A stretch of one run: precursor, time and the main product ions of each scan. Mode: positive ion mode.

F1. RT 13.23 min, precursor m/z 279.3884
149.1169;729 201.1335;60 205.1013;312 219.1346;999
220.0552;64 237.9927;31 261.2082;65

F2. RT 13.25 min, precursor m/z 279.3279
149.1330;885 201.1743;175 205.1433;433 219.1394;999
249.1795;47

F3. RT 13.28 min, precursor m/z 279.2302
149.0987;850 167.0607;57 199.0923;47 201.1567;108
205.1459;483 219.1339;999 223.1743;64 261.2418;31

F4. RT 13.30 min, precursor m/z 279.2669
149.1586;734 201.1262;131 205.1235;137 209.0857;40
219.1235;999

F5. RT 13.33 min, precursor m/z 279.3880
149.1151;804 201.1270;119 205.1353;486 219.1545;999

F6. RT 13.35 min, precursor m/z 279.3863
149.1286;999 183.1484;41 201.1060;358 205.0557;468
219.1513;901 261.1481;67

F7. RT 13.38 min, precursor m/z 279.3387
149.1237;865 165.1795;47 183.1171;39 201.1918;207
205.1831;506 219.1203;999 223.1502;68 261.2419;56

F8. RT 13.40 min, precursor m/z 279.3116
149.1402;496 201.1214;157 205.1287;415 219.1279;999

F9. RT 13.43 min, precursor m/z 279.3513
149.0954;658 167.1006;33 191.1234;57 201.0790;244
205.0801;456 219.1389;999

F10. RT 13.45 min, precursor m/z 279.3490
149.1151;887 201.1463;335 205.0964;418 219.0869;999

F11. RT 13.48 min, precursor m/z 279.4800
149.0968;571 201.1409;195 205.1473;426 219.1565;999
243.2419;41 251.1792;31 261.2108;34

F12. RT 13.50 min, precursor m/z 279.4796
149.1071;501 201.1096;206 205.1432;318 215.1483;42
219.1341;999

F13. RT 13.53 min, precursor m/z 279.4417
149.1322;710 201.1775;201 205.1114;205 219.1765;999
261.2108;31 276.8672;32

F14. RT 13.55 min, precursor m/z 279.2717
149.1266;999 201.0964;174 205.1213;572 219.1535;616
223.1405;80

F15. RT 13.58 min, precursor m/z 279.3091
149.1225;999 201.0693;137 205.1126;371 205.2435;38
219.1277;860 261.2479;193

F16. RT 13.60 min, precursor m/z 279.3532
149.1165;790 173.1483;39 201.1088;170 205.0936;662
215.2730;41 219.1293;999 261.0859;46

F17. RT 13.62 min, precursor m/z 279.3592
149.1060;878 167.1069;36 201.0720;152 205.0710;419
219.1295;999

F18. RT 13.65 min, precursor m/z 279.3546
149.1316;999 191.1192;62 201.0772;154 205.1075;353
219.1574;929 223.1537;93 243.1870;46

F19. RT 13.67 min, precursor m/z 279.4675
149.1469;999 171.1795;33 200.9946;85 201.2198;35
205.1321;425 219.1380;906 223.1730;53 233.0544;38
261.1485;36

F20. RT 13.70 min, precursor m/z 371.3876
129.1655;999 147.1753;411 241.2185;287 259.2179;416
325.0546;37 355.1779;53

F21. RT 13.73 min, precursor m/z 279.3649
149.1041;927 201.1434;116 205.0863;420 205.2264;57
219.1264;999 223.1467;60

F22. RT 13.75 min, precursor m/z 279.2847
149.1341;830 173.1166;36 201.0806;162 205.1008;242
219.1402;999 233.1796;56

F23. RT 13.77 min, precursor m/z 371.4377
129.1600;999 147.1780;574 241.2056;281 259.2668;246
355.2014;92

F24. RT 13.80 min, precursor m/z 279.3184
149.1375;522 191.1266;48 201.1696;178 205.1538;254
219.1539;999 243.2366;53 261.2419;33

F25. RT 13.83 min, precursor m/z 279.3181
149.0936;698 167.0139;40 201.1595;111 205.1247;376
219.1495;999

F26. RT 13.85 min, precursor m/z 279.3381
149.1158;767 201.0977;179 205.1703;343 219.1510;999
223.1796;35

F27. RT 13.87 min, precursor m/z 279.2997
149.1050;658 201.1640;161 204.7681;38 205.1090;388
219.1274;999 233.1794;43 260.9301;35

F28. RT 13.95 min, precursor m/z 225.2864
79.2730;63 100.3086;999 121.1795;42 165.2408;32

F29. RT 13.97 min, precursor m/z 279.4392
149.1072;364 163.0856;32 191.2048;35 201.0937;144
205.1075;253 219.1148;999 237.0548;34

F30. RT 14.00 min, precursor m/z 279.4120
149.1391;683 173.1076;36 201.0880;122 205.1377;342
219.0943;999 223.0235;47

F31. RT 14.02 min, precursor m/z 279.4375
149.1183;999 167.1414;33 173.1277;42 181.1796;31
201.1337;192 205.1153;425 219.1243;855

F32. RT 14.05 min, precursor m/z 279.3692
149.1521;744 167.1555;63 171.0858;55 201.0291;65
201.2235;38 204.1484;40 204.7834;65 205.1343;376
209.1795;113 219.1205;999 220.9925;48 223.0233;50

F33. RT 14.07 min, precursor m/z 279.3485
149.0888;999 201.0591;145 205.1552;439 219.1161;979
220.1791;31 223.1480;47 235.9296;40 261.2104;51

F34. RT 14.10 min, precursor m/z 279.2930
149.0940;999 167.0487;50 201.1170;210 205.1275;690
219.1599;455 223.1477;51 264.2417;60

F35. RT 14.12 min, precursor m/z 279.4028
149.1284;741 191.2420;32 201.0709;244 205.1463;230
219.1116;999 261.1794;35

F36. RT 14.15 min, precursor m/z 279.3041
149.0819;717 201.1303;147 205.1526;443 219.1309;999
223.0542;40

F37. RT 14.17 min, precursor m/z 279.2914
149.1271;894 167.1480;46 181.1795;34 201.0410;150
201.1889;38 205.1169;421 219.0928;999 242.2734;48
250.9303;34

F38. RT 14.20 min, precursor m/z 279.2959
149.1230;661 163.0549;33 167.1155;98 201.1288;132
205.1367;97 219.1215;999 223.1476;36

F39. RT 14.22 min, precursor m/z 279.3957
149.1244;748 191.1171;81 201.1382;145 205.0727;210
219.1365;999 223.2105;99

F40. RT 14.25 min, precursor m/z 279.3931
149.1467;522 201.1353;211 205.1398;272 219.1482;999

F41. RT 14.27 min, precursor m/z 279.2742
149.1119;779 191.0561;33 201.1531;196 205.0939;305
219.1176;999 223.2113;42

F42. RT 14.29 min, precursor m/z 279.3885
149.1294;999 191.1343;93 201.0847;244 205.1562;203
219.0937;870 223.0858;64 261.2395;36

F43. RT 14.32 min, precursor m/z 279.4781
149.0927;695 201.1166;220 205.1574;436 219.1063;999
220.2730;31

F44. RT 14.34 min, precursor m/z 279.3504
149.1298;847 201.0850;199 205.1544;494 219.1432;999

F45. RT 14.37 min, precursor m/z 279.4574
149.1263;517 201.1120;181 205.1381;419 219.1304;999
251.0233;32

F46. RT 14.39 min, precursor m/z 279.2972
149.0933;634 205.1384;205 219.1293;999 255.8981;31
261.1575;102

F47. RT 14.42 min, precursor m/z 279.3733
148.8082;38 149.1364;999 191.0432;39 201.1443;360
205.1396;367 219.1396;976

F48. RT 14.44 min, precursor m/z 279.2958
149.0759;700 190.9952;65 201.1046;48 205.1299;216
219.1252;999 261.2731;34

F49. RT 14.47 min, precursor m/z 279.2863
149.1333;999 191.1387;37 201.1218;284 205.1439;373
219.1379;890 243.1357;47 261.1481;41

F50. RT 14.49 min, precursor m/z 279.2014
149.1322;999 201.1193;201 204.8396;46 205.1123;427
219.1189;791 223.1249;83

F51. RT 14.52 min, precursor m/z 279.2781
149.1559;793 201.1267;172 205.0855;321 219.0939;999
219.2587;81 223.0854;34

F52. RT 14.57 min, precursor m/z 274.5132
212.2429;67 230.2824;999 250.7725;143 257.2423;180
261.3043;329

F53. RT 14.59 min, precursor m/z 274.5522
88.2550;169 102.2549;162 106.2073;62 230.3407;82
256.3542;999

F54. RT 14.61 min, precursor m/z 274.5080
85.2418;37 88.2877;262 102.2417;242 106.2286;249
230.3808;77 256.3578;999

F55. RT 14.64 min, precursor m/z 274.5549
88.2255;168 102.2437;261 106.2629;89 212.1439;36
230.2765;52 256.3639;999

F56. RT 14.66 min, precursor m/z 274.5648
228.2734;48 230.2703;74 256.3211;999 257.3041;32

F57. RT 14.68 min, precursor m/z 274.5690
88.2778;148 102.2169;213 106.3367;109 213.3985;51
230.2609;39 230.4801;48 256.3722;999

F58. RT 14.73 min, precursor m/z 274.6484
88.1860;153 102.3031;231 106.2436;272 212.4944;92
230.2543;113 256.3314;999

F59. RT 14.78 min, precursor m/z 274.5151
88.2181;227 102.2665;125 106.2537;141 106.4507;40
212.3550;117 230.2796;38 256.3327;999

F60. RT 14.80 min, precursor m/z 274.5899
85.2948;51 88.2906;142 102.2166;207 106.3218;76
196.2420;33 212.2991;79 230.3044;46 256.3324;999

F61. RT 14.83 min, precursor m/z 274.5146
88.3005;235 102.2678;170 106.2714;95 230.3451;45
256.3091;999

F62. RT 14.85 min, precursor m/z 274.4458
212.2528;36 216.2733;41 230.2483;72 237.1164;31
256.3073;999

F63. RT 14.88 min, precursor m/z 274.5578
212.2587;880 215.1792;999 230.2702;347 257.2089;257

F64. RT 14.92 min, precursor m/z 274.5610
88.2794;188 102.2634;172 106.2049;244 194.1481;32
228.3044;39 256.3433;999

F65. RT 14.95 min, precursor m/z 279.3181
149.1258;886 201.1362;220 205.1358;170 219.1048;999

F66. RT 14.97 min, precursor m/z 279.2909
149.0972;681 201.1061;155 204.7811;68 205.1639;129
215.1482;37 219.1402;999

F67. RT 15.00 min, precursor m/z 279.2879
111.1168;51 149.1191;749 201.1384;144 204.7767;149
205.1290;278 219.0947;999 260.1168;32

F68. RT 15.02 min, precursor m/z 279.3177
111.1483;120 149.0805;534 165.0546;75 201.1201;169
205.1527;249 219.1167;999

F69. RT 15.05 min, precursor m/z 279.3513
149.0867;893 201.1131;188 205.1289;479 219.1623;999
237.2113;32 255.9607;36 256.7103;41 261.1722;43
263.0004;42

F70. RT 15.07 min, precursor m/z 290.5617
210.2568;417 219.9607;155 254.2847;209 272.3053;999

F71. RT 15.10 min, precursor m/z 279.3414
149.1027;999 166.9304;51 173.1169;38 201.1543;193
204.8389;129 205.0776;179 205.2241;30 219.1364;993

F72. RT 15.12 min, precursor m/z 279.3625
149.1228;695 167.0547;56 201.1170;275 205.1158;429
219.1470;999 261.2195;114

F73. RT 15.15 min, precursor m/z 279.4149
149.1197;807 191.2091;67 201.1645;212 205.1407;414
219.1037;999

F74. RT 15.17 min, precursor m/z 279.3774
149.1194;813 191.1518;42 201.1409;245 205.1148;663
215.1794;61 219.1642;999 223.1481;56

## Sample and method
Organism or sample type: Chlosyne lacinia
Extract: methanol:water 7:3
Method: positive mode, ion trap
Data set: C.lacinia e T. diversifolia
Repository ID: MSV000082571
